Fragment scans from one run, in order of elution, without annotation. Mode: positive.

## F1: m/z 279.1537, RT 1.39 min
strong (>30%): 201.0473 219.0570
medium (5-30%): 201.0749 202.0475 203.0049 204.0072 209.0383 210.8949 215.9084 220.0670 221.0172 221.0650 221.1219 222.0060 222.8622 223.0953 224.9672 231.1068 231.9756 235.1691 239.8899 245.0600 246.1516 247.1180 248.8995 252.8005 259.2053
weak (<5%): 237.0437

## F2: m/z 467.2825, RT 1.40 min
strong (>30%): 262.9248 283.1729
medium (5-30%): 197.1480 200.0365 207.1546 226.9509 238.1646 239.1574 250.9444 259.9057 264.9371 268.8158 271.8259 283.1562 289.8111 303.9208 324.2655 329.8437 330.9006 332.0074 374.8858 381.2823 398.2294 409.3956 413.3853 420.7570 422.8509 465.3829

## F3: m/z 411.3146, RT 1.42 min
strong (>30%): 393.3146 394.3184
medium (5-30%): 195.1196 197.1342 213.1245 215.1402 251.1772 269.1953 287.2045 301.1378 309.2214 323.2361 340.9789 352.2831 363.8993 391.3067 395.3326 409.2872 409.3073
weak (<5%): 231.1394 247.1758 255.1694 265.1664 286.9528 297.8205 304.8583 308.8941 340.1456

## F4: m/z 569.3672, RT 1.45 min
strong (>30%): 200.9546 226.9504 279.2247 288.9182 371.2267 453.8256 481.9050 501.8353 566.4232
medium (5-30%): 210.1397 216.9308 277.0295 294.2136 294.9368 305.9283 318.8742 342.9492 383.0450 395.8838 414.8838 430.8809 430.9195 451.3208 452.8799 464.9079 472.0746 552.3766 557.8805

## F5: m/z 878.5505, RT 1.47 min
strong (>30%): 599.5044 600.5062
medium (5-30%): 263.2377 283.0178 601.5052
weak (<5%): 226.9499 337.2758 599.5999 859.5352

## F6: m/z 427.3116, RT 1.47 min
strong (>30%): 220.9251 226.9494 226.9613 239.1518 283.1717 299.2374 331.9255 375.3045 409.3026 411.3151 425.2993
medium (5-30%): 196.1326 211.2018 231.1371 266.8967 267.1809 269.2188 273.2208 285.1832 285.2117 286.2130 287.1980 341.2457 359.2895 367.2704 367.3017 392.3161 393.3154

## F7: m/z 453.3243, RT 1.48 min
strong (>30%): 239.1501 419.3438 451.3149 453.3253
medium (5-30%): 197.1978 210.9492 220.9330 239.1744 240.1555 251.9883 254.8834 270.9055 287.8885 287.9274 314.1111 324.9771 327.1248 329.2462 351.8459 354.8407 385.1780 394.8732 397.3379 401.3433 410.2292 420.3457 451.3488 451.3911

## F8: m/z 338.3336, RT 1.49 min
strong (>30%): 303.3054 321.3141
medium (5-30%): 198.1940 198.9015 205.1896 205.1994 208.8812 215.0859 217.0458 219.0508 226.2111 239.2572 240.2303 247.2464 254.2539 254.8907 255.2501 268.2632 268.2750 280.2978 281.2520 282.2721 296.2942 296.3349 304.3076 322.3085 323.3382 327.0113

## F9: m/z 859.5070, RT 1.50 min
strong (>30%): 449.3014 599.5020
medium (5-30%): 198.9554 226.9477 226.9670 242.9256 306.8501 329.2462 334.9230 373.0298 431.2833 439.2195 451.3078 465.2159 478.2210 530.8739 573.8514 579.2915 581.7664 595.8591 599.5379 600.5137 627.7144 639.4859 678.8245 684.1093 718.0198 738.8089

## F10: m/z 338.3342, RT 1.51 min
strong (>30%): 303.3040 321.3156
medium (5-30%): 195.1753 198.1873 198.1942 205.1981 209.1844 212.1968 219.2076 221.2231 226.2166 233.2240 240.2317 247.2413 251.2369 254.2427 261.2510 268.2556 268.2680 279.2758 282.2766 296.2937 296.3336 296.3576 303.3308 304.3058 305.3075 322.3198

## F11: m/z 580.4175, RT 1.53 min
strong (>30%): 226.9516 258.1097 397.3713 445.8674 562.4180
medium (5-30%): 202.9700 203.0551 205.0698 210.1153 237.0788 242.9294 257.2448 310.9151 331.9154 356.7146 385.0104 443.2723 461.3204 484.6767 484.8419 486.8514 489.8873 513.3053 521.3035 534.7678 558.7124 562.4781 577.2999

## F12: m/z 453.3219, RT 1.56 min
strong (>30%): 239.1476 451.3181
medium (5-30%): 194.9457 198.1142 199.1044 213.1573 221.1629 226.1029 232.9068 240.1516 246.9616 248.8681 248.8835 260.9275 268.1586 288.9127 294.9019 318.7977 319.1968 327.0667 331.9963 345.0558 356.9079 358.9107 364.8616 386.8533 438.3474 451.3419

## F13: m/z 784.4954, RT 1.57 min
strong (>30%): 599.5037 600.5094
medium (5-30%): 226.9500 263.2366 337.2804 350.2681 599.5596 601.5162
weak (<5%): 263.2561 338.2828 351.2683 522.2824 599.6107 601.4954 737.4127

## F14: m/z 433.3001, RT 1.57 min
strong (>30%): 211.0195 226.9529 305.1451 320.9313 338.9422 417.1036 431.2502 431.3492 433.2947
medium (5-30%): 197.1286 211.0639 231.1929 259.2422 261.9655 266.9517 267.0443 286.1897 293.1773 302.1940 306.9386 317.9536 365.8711 374.9214 375.3039 390.9014 392.2675 420.8794 431.2782

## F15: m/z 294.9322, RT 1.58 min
strong (>30%): 226.9547
medium (5-30%): 196.1519 199.0872 203.1074 207.1987 210.1286 229.1584 233.1008 241.9856 248.9647 250.0795 253.2291 258.9933 261.0718 261.2475 263.1114 275.1701 279.2199 289.8580 291.2200

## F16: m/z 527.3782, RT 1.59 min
strong (>30%): 198.9530 226.9491 226.9600 327.2018 469.3299
medium (5-30%): 232.0992 234.9273 235.9021 238.2165 264.2673 275.9350 278.9258 281.9147 290.8596 318.7895 320.8372 334.9510 337.1651 352.8135 364.9698 383.3296 392.8863 412.8875 434.7772 435.3218 455.9865 487.7889 499.9779

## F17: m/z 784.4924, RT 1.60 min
strong (>30%): 599.5055 600.5063
medium (5-30%): 263.2366 337.2740 338.2738 350.2661 599.5466 600.5448 600.5680 601.5131
weak (<5%): 226.9525 245.2181 245.2262 264.2377 351.2703 599.4533 599.5837 599.6123 601.5355

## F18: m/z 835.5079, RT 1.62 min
strong (>30%): 575.5006 576.5068
medium (5-30%): 226.9536 461.2059 577.5106 741.4554
weak (<5%): 239.2336 242.9581 245.2250 254.8902 263.2296 286.9862 313.2793 346.8810 352.8951 401.3073 430.8396 575.4414 575.5555 576.4727 576.5716 615.5197 657.8133 682.7686 728.1913 739.4280 742.7336 779.8022

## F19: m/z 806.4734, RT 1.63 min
strong (>30%): 207.9989 461.2095 763.4289
medium (5-30%): 208.0180 226.9521 286.9998 401.2961 440.2271 483.1882 575.4988 576.5097 599.5052 600.4983 621.4795 636.8539 703.4211 741.4320 757.4310 764.4297 765.4252 785.5934 786.6174 803.4187 803.5750 804.4288 804.4993 804.5344 804.5996

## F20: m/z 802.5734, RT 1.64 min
strong (>30%): 207.9989 226.9548 599.5066 600.5154 783.5286 784.5887 799.5665 800.5756
medium (5-30%): 335.1645 376.2545 421.1328 421.1381 461.2096 495.1771 523.1848 600.5483 601.5454 741.4397 742.4406 757.4137 758.4123 763.4417 764.4386 782.5603 798.5618 799.5408 799.6425 800.4548

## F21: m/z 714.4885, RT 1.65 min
strong (>30%): 599.5051 600.5079
medium (5-30%): 263.2372 337.2743 417.2390 599.5623 601.5112 697.4828
weak (<5%): 245.2253 264.2411 338.2790 599.5955 698.4807

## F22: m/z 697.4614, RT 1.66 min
strong (>30%): 599.5091 600.5172
medium (5-30%): 198.9749 203.0745 203.1794 214.9288 239.1270 260.2414 269.2497 337.2679 373.3462 374.8651 395.3265 417.2272 417.2457 440.9792 448.8915 457.2458 465.8722 474.8292 483.0268 496.8918 537.5361 570.6143 600.5391 637.1730 655.4283 676.6266

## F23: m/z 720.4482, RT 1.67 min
strong (>30%): 263.2351 457.2309 599.5048 600.5110 602.5151 621.4910 622.4929
medium (5-30%): 198.9549 225.1293 264.2431 321.2333 337.2818 337.2959 338.2832 343.2555 419.2479 430.3223 439.2201 440.2003 458.2372 599.4704 600.5348 601.5160 601.5513 603.5040 623.5045 717.5165 718.9402

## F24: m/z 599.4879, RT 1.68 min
strong (>30%): 226.9518 288.9283 461.2004
medium (5-30%): 198.9770 211.1706 221.1561 228.1261 231.1208 239.1176 242.9343 259.2028 283.2632 285.1444 297.8773 305.0106 305.1630 366.1376 367.2427 403.9470 408.8909 416.7942 438.3101 448.3111 462.7616 485.8637 540.6816 597.4495 597.9160

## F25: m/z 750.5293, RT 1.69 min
strong (>30%): 226.9527 320.2575 496.3179 497.3239 524.3138 588.4945 741.4468 747.5573 748.5524

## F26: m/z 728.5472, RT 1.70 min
strong (>30%): 276.2693 548.5051 710.5545 711.5596
medium (5-30%): 247.2392 259.2442 272.2588 277.2728 294.2796 368.3174 530.4908 531.4935 549.5074 712.5678
weak (<5%): 219.2123 264.2667 273.2581 276.3047 277.2964 278.2805 295.2862 532.5038 548.5489 549.5466 550.5143 566.5113 710.6164 711.6258

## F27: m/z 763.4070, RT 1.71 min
strong (>30%): 575.5060 576.5061
medium (5-30%): 239.2391 263.2395 313.2762 337.2765 577.5139 760.5065 760.5233 761.5182
weak (<5%): 226.9519 314.2807 350.2723 350.2920 461.2047 575.5776 575.5986 576.5739 578.5079 750.5580 760.5634

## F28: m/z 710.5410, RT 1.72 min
strong (>30%): 599.5038
medium (5-30%): 226.9519 245.2240 263.2400 276.2708 277.2689 337.2694 417.2412 530.4872 571.4793 599.5532 600.5052 697.4769 710.5446
weak (<5%): 210.0930 272.2652 276.3233 278.2813 306.2796 531.5016 532.5012 548.5073 571.4562 572.4888 599.5695 599.6118 599.7156 640.8376

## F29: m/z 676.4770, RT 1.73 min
strong (>30%): 561.4910 562.4801 562.4978
medium (5-30%): 199.9889 200.0235 215.9354 225.2176 226.9508 238.1669 263.2405 274.9031 288.9622 375.2161 399.1800 405.9061 427.9055 439.2014 464.2810 472.8898 542.7303 563.4917 564.4897 587.8745 593.7460 607.3029 629.2341 663.4493 674.5129

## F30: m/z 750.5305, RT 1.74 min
strong (>30%): 496.3270 497.3302 570.4858 588.4960

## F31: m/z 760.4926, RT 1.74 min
strong (>30%): 575.5042 576.5070
medium (5-30%): 239.2362 263.2357 313.2748 350.2673 577.5114
weak (<5%): 326.2673 337.2726 576.5550

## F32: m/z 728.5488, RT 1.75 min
strong (>30%): 276.2695 548.5037 710.5570 711.5610
medium (5-30%): 259.2428 264.2669 272.2586 277.2720 294.2793 295.2797 368.3147 530.4937 531.4988 549.5070 566.5141 712.5714
weak (<5%): 247.2425 254.2467 259.2723 260.2458 273.2613 276.3056 338.3027 532.5121 548.5639 550.5104 710.6434 711.6240

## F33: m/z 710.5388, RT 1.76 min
strong (>30%): 276.2680 599.5017
medium (5-30%): 217.1943 226.9506 245.2393 259.2404 276.2885 277.2657 281.9035 288.9356 294.2807 337.2786 363.7805 392.7649 396.8922 437.1987 530.4879 532.4991 571.4793 599.5394 600.5007 606.5524 634.7178
weak (<5%): 205.0121 256.9649 301.2075 440.0135 599.8956

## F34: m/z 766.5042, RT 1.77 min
strong (>30%): 226.9521 288.9205 461.2173 575.4955 576.5040 577.4944 578.5097 578.5302 612.1677 750.5612 763.5206 764.8375
medium (5-30%): 198.9498 304.8877 331.9321 354.2210 413.2359 494.9146 560.7985 577.5204 578.5544 614.6207 644.2795 657.8211 668.1677 680.4266 745.7362 764.5662

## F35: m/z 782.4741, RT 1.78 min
strong (>30%): 207.9979
medium (5-30%): 575.5037 576.5045 597.4818 599.4941 780.5432
weak (<5%): 209.0016 226.9534 239.2370 263.2326 415.2207 576.5310 577.5181 598.4824 598.5076 600.5140 780.5641

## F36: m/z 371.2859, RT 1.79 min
strong (>30%): 232.9161 268.2631 272.9173 287.1952 301.2182 353.2814 355.3195
medium (5-30%): 202.1269 211.2129 215.1757 215.1870 228.9129 229.2280 237.1734 237.2913 237.9024 242.9367 245.0025 245.1583 254.9640 255.0129 274.1807 285.1057 301.2049 328.9324 330.8759 342.2402 353.3514

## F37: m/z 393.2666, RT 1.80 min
strong (>30%): 195.1203 375.3037
medium (5-30%): 195.1370 198.9576 219.1188 222.1360 226.9517 226.9946 235.1492 249.1542 249.1697 251.1846 252.1803 264.9812 266.8780 268.1486 287.9820 288.9127 290.9212 292.2109 305.6767 315.1266 349.2256 375.2436 376.3202 377.3194 380.8699 391.3073

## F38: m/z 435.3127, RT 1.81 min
strong (>30%): 211.0233 214.0824 239.1502 305.1408 381.9355 433.3084
medium (5-30%): 196.0726 199.1520 201.2182 204.1015 210.1930 212.0235 214.1015 220.9626 227.1976 232.9018 258.1485 273.1373 300.9004 315.6867 319.2963 323.1423 331.9544 335.1920 366.9201 368.8932 407.8484 418.3770

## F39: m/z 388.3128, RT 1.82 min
strong (>30%): 201.1669 237.1616 251.1409 254.1995 265.1315 275.8980 308.9022 353.2840 358.0776 371.2256 371.2955
medium (5-30%): 199.1433 215.1780 219.1731 232.1015 233.0984 236.9000 241.1552 245.2278 254.9151 269.1873 272.9527 315.8961 329.2629 335.2677 354.2815 369.1232 386.2634

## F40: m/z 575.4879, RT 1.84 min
strong (>30%): 195.1327 226.9492 232.9079 261.0545 262.1935 263.0121 270.9538 273.1626 280.8619 295.2122 299.8825 336.8011 343.8143 343.9960 358.8863 372.8967 379.8608 419.8374 439.2336 454.2002 461.8335 478.8640 482.8417 489.8013 504.3894 519.8227 525.3831 558.2309

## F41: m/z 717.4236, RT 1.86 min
strong (>30%): 437.2042 461.2048
medium (5-30%): 438.2059 461.2420 462.2072 463.2108 599.5100 600.5132 601.5227 602.5190
weak (<5%): 226.9482 263.2404 288.9272 338.2821 339.2744 419.2621 437.2504 439.2036 455.2137 461.2659 461.2807 463.2056 464.2179 479.2057 615.4947 671.1903

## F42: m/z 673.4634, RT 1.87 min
strong (>30%): 226.9497 575.4971 576.5065
medium (5-30%): 220.9381 227.1953 305.9203 314.2766 320.2972 325.1841 387.1273 395.1866 404.9050 461.2081 461.4026 462.8044 476.7425 480.0237 490.7415 494.8499 502.8161 516.0975 525.0140 540.8810 571.7411 626.1697 629.6066 634.1287 647.7383

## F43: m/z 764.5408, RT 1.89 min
strong (>30%): 216.9279 226.9521 334.2669 576.4976
medium (5-30%): 195.1156 198.9617 232.9022 281.9004 335.2807 425.1550 437.2723 477.8863 496.3280 562.8522 562.9575 576.4906 584.5076 673.5600 700.1132 717.4523 762.5051

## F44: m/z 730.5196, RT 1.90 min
strong (>30%): 226.9497 439.2220
medium (5-30%): 200.9403 218.9199 232.8952 253.0026 276.2682 387.9126 405.9500 449.3050 450.2873 461.2014 462.1982 465.2545 472.1278 499.8472 525.8895 535.8551 549.5207 579.8221 587.4890 588.2494 594.4955 706.6821 710.5496 727.5218 728.5115 728.5547

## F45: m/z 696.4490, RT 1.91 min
strong (>30%): 200.9581 226.9497 263.2400 575.4791 575.4978 577.5133 578.5231 597.4871 598.5010
medium (5-30%): 195.0056 223.0656 232.9022 244.0259 256.9968 272.1920 274.9188 282.1975 287.1928 413.2671 542.9050 547.7918 559.8201 561.8478 574.5153 602.2809 649.1846 694.1999 694.4166

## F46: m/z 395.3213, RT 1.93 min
strong (>30%): 195.1222 211.1452 251.1820 253.1980 269.1863 271.2020 311.2393 377.3171
medium (5-30%): 195.1049 196.1187 197.1335 201.1270 209.1338 223.1556 225.1645 229.1569 229.1680 231.1741 231.1874 241.1564 252.1819 267.2133 293.2338 307.2442 312.2380 335.2703 335.2758 378.3346

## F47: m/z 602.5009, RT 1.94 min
strong (>30%): 226.9509
medium (5-30%): 199.1325 200.9531 208.9099 232.8998 284.9510 287.0423 289.0012 349.8896 372.8571 387.9470 415.2549 423.8934 426.4280 426.8765 459.8913 464.9013 466.9068 468.8348 507.8658 514.8182 531.7878 534.8513 537.8023 583.8876 587.8547 600.3734 600.5076

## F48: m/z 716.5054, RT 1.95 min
strong (>30%): 573.4912 574.4864 599.5068 601.5177 602.5188
medium (5-30%): 226.9517 246.9480 263.2335 263.2632 337.2708 403.2606 437.2023 461.2079 461.2579 462.2106 472.8199 542.9227 573.5178 574.5372 575.5054 579.8395 600.5144 601.5613 646.8348 682.8406 698.4874 713.5533 714.4967

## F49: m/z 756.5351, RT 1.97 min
strong (>30%): 226.9530 575.5101 753.5741 754.5298
medium (5-30%): 194.9361 330.2440 394.9289 417.2337 444.8078 461.0640 476.3171 505.8723 519.9265 573.4664 589.8842 634.7973 665.3376 668.9277 673.7742 674.5139 680.8580 710.2147 739.7120 753.5209 753.5515 754.5734 754.6650 754.7632

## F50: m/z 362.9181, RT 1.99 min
strong (>30%): 226.9517 361.3046
medium (5-30%): 198.9101 212.8959 218.8673 219.2026 224.9512 228.9245 234.8757 237.2512 244.9210 248.9816 266.9567 273.0665 273.1803 280.0518 282.0098 283.2709 294.9413 295.9754 304.9465 305.1657 307.9263 310.0197 313.1487 317.9373 318.1338 334.9034

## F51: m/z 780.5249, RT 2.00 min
strong (>30%): 226.9492 226.9603 778.5383 778.5719
medium (5-30%): 200.9483 216.9227 256.9589 261.2100 284.9442 284.9568 304.2385 327.8644 362.9305 375.1348 399.9756 425.1874 439.2154 460.9292 510.8880 531.8665 566.3500 573.4864 574.4935 595.4583 595.4835 734.7379 775.1151 778.8904
